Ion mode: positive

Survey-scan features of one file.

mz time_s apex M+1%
636.630 1019 9.1e1 -
102.088 1019 7.5e1 -
833.621 1019 3.8e1 -
589.500 1019 1.2e2 -
594.490 1019 9.1e1 -
532.459 1019 9.1e1 -
617.557 1019 7.6e1 -
651.537 1019 7.2e1 -
674.618 1020 9.6e1 -
250.181 1020 7.2e1 -
583.473 1020 7.0e1 -
369.321 1020 3.7e1 -
643.536 1020 1.0e2 -
226.179 1020 7.9e1 -
193.161 1020 6.4e1 -
408.358 1020 5.1e1 -
650.635 1021 1.1e2 -
509.468 1021 1.0e2 -
338.624 1021 9.2e1 -
250.178 1021 8.6e1 -
406.332 1021 8.5e1 -
541.434 1021 7.4e1 -
729.576 1021 5.5e1 -
458.359 1021 3.7e1 -
630.577 1021 1.2e2 -
525.496 1021 1.1e2 -
699.579 1021 9.2e1 -
544.461 1021 9.1e1 -
728.589 1021 8.8e1 -
406.320 1021 7.7e1 -
384.346 1021 6.3e1 -
677.460 1021 5.6e1 -
799.647 1021 5.0e1 -
716.684 1021 4.4e1 -
312.328 1022 1.2e2 -
461.375 1022 1.1e2 -
459.347 1022 1.1e2 -
465.404 1022 1.1e2 -
499.392 1022 1.1e2 -
701.571 1022 1.1e2 -
668.584 1022 1.0e2 -
627.530 1022 9.8e1 -
439.383 1022 8.9e1 -
744.570 1022 8.5e1 76
462.391 1022 8.0e1 -
669.556 1022 8.0e1 -
435.362 1022 7.8e1 -
704.675 1022 6.6e1 -
754.639 1022 6.5e1 -
498.501 1022 6.3e1 -
800.630 1022 4.7e1 -
382.320 1022 4.6e1 -
558.468 1022 1.2e2 -
523.487 1022 1.2e2 -
662.628 1022 1.2e2 -
513.414 1022 1.1e2 -
599.497 1022 1.1e2 -
647.580 1022 1.1e2 -
451.391 1022 1.1e2 -
703.536 1022 1.1e2 -
540.540 1022 1.0e2 -
598.516 1022 1.0e2 -
621.592 1022 1.0e2 -
610.512 1022 9.9e1 -
555.440 1022 9.7e1 -
657.543 1022 9.6e1 -
392.298 1022 8.8e1 -
533.368 1022 7.8e1 -
790.574 1022 7.7e1 -
403.303 1022 6.7e1 -
789.601 1022 6.2e1 -
291.254 1022 4.8e1 -
535.484 1023 1.2e2 -
530.438 1023 9.8e1 -
405.316 1023 7.9e1 -
381.319 1023 7.7e1 -
486.391 1023 6.2e1 -
556.573 1023 4.1e1 -
504.431 1023 1.1e2 -
453.404 1023 9.5e1 -
437.373 1023 8.9e1 -
476.404 1023 8.9e1 -
567.553 1023 8.8e1 -
516.430 1023 8.7e1 -
411.356 1023 8.0e1 -
768.639 1023 6.7e1 -
569.577 1023 5.7e1 -
421.347 1023 5.7e1 -
569.464 1024 1.0e2 -
380.326 1024 8.2e1 -
697.564 1024 7.5e1 -
567.454 1024 6.9e1 -
716.676 1024 6.3e1 -
367.314 1024 5.8e1 -
700.659 1024 5.6e1 -
768.655 1024 5.5e1 -
832.627 1024 5.2e1 -
605.556 1024 1.2e2 -
581.563 1024 1.0e2 -
726.616 1024 8.6e1 -
